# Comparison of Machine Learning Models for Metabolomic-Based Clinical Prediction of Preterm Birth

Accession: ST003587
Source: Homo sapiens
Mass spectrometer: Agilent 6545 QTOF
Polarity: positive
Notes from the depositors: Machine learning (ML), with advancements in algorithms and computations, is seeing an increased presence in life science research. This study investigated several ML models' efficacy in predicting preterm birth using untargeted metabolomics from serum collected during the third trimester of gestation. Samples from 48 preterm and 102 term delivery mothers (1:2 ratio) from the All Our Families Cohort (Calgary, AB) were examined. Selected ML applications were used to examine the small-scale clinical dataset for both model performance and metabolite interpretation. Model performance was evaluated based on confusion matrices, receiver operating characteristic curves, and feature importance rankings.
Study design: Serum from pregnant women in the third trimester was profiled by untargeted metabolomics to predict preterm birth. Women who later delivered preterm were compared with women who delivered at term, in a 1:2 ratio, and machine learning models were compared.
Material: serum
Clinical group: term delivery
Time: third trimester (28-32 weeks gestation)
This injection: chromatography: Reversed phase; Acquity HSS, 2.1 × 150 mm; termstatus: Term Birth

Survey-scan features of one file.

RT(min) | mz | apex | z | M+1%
0.92 | 80.948 | 4.0e3 | - | -
0.92 | 136.048 | 4.4e4 | 1 | 2
0.93 | 146.118 | 7.0e3 | - | -
0.93 | 184.096 | 3.8e3 | - | -
0.94 | 115.037 | 8.0e4 | 1 | 2
0.94 | 140.069 | 4.3e4 | 1 | 4
0.94 | 203.053 | 4.6e4 | - | -
0.94 | 166.085 | 3.4e3 | - | -
0.95 | 338.050 | 6.6e3 | 1 | 8
0.95 | 118.123 | 7.7e4 | 1 | 4
0.95 | 214.141 | 1.3e4 | - | -
0.96 | 160.134 | 2.7e4 | 1 | 6
0.96 | 113.108 | 1.1e4 | - | -
0.97 | 202.181 | 5.7e5 | 1 | 10
0.97 | 192.160 | 4.2e5 | 1 | 8
0.97 | 174.149 | 1.8e4 | 1 | 9
0.97 | 158.155 | 1.0e5 | 1 | 6
0.98 | 173.092 | 9.1e3 | - | -
0.99 | 119.090 | 3.6e3 | - | -
1.00 | 258.110 | 1.3e5 | 1 | 5
1.00 | 114.067 | 9.7e4 | - | -
1.00 | 215.070 | 8.7e3 | - | -
1.01 | 118.086 | 1.0e5 | - | -
1.01 | 144.102 | 6.3e3 | - | -
1.02 | 132.077 | 2.7e4 | - | -
1.02 | 199.113 | 3.8e3 | - | -
1.04 | 72.081 | 4.1e3 | - | -
1.04 | 189.074 | 2.4e5 | 1 | 4
1.04 | 116.071 | 6.9e4 | - | -
1.04 | 229.155 | 1.5e4 | - | -
1.04 | 186.088 | 6.9e3 | 1 | 8
1.04 | 218.102 | 4.2e3 | - | -
1.04 | 169.035 | 3.9e3 | - | -
1.05 | 130.086 | 6.3e3 | - | -
1.05 | 127.048 | 4.4e3 | - | -
1.07 | 130.050 | 9.8e3 | - | -
1.14 | 259.025 | 8.4e3 | - | -
1.17 | 112.028 | 7.4e4 | 1 | 2
1.19 | 112.530 | 3.9e3 | - | -
1.20 | 113.963 | 3.6e3 | - | -
1.21 | 269.054 | 5.6e3 | 1 | 7
1.22 | 140.068 | 5.1e3 | - | -
1.22 | 192.980 | 3.5e3 | - | -
1.23 | 189.074 | 2.7e5 | 1 | 4
1.23 | 160.133 | 6.3e3 | 1 | 8
1.24 | 118.086 | 2.4e5 | 1 | 4
1.24 | 72.081 | 2.4e4 | 1 | 3
1.24 | 192.160 | 2.8e5 | 1 | 7
1.24 | 130.086 | 1.8e4 | 1 | 4
1.25 | 202.180 | 7.0e5 | 1 | 11
1.25 | 158.154 | 3.1e5 | 1 | 6
1.25 | 182.081 | 1.5e5 | 1 | 6
1.25 | 169.035 | 9.2e4 | 1 | 4
1.25 | 150.058 | 6.2e4 | 1 | 5
1.25 | 137.045 | 3.0e4 | 1 | 6
1.25 | 136.075 | 3.0e4 | 1 | 6
1.25 | 165.054 | 2.0e4 | 1 | 6
1.25 | 174.148 | 1.7e4 | 1 | 8
1.25 | 280.138 | 1.4e4 | 1 | 9
1.25 | 133.032 | 1.3e4 | 1 | 5
1.25 | 113.107 | 8.4e3 | 1 | 7
1.25 | 186.087 | 7.5e3 | 1 | 8
1.25 | 262.128 | 5.6e3 | - | -
1.25 | 220.118 | 5.4e3 | - | -
1.25 | 119.049 | 5.1e3 | 1 | 9
1.25 | 147.044 | 3.7e3 | 1 | 11
1.26 | 121.051 | 2.3e5 | 1 | 4
1.26 | 215.016 | 2.9e4 | 1 | 5
1.26 | 130.050 | 2.3e4 | 1 | 5
1.26 | 129.052 | 1.8e4 | - | -
1.26 | 173.091 | 1.6e4 | - | -
1.26 | 102.127 | 1.5e4 | 1 | 7
1.26 | 123.044 | 9.4e3 | 1 | 7
1.26 | 213.123 | 9.0e3 | - | -
1.26 | 276.216 | 8.4e3 | 1 | 11
1.26 | 216.159 | 6.0e3 | 1 | 11
1.26 | 188.127 | 4.1e3 | - | -
1.26 | 263.109 | 3.9e3 | 1 | 14
1.26 | 186.149 | 3.8e3 | 1 | 12
1.26 | 180.101 | 3.5e3 | 1 | 10
1.26 | 208.154 | 3.4e3 | - | -
1.26 | 156.138 | 4.3e4 | 1 | 7
1.26 | 229.154 | 1.4e4 | 1 | 10
1.26 | 291.104 | 9.0e3 | 1 | 10
1.26 | 294.154 | 5.7e3 | 1 | 13
1.26 | 198.074 | 5.5e3 | 1 | 9
1.26 | 174.119 | 4.8e3 | - | -
1.27 | 132.102 | 3.1e5 | 1 | 5
1.27 | 86.096 | 3.6e4 | 1 | 7
1.28 | 135.003 | 5.6e3 | - | -
1.29 | 187.057 | 7.4e3 | 1 | 7
1.32 | 171.063 | 1.3e5 | 1 | 4
1.32 | 154.047 | 3.7e3 | 1 | 8
1.34 | 261.094 | 3.7e3 | - | -
1.38 | 112.028 | 2.8e4 | - | -
1.40 | 157.047 | 1.3e4 | 1 | 6
1.43 | 158.964 | 5.9e3 | - | -
1.44 | 173.078 | 6.8e3 | - | -
1.48 | 154.047 | 3.4e3 | - | -
1.51 | 132.103 | 7.5e5 | 1 | 5
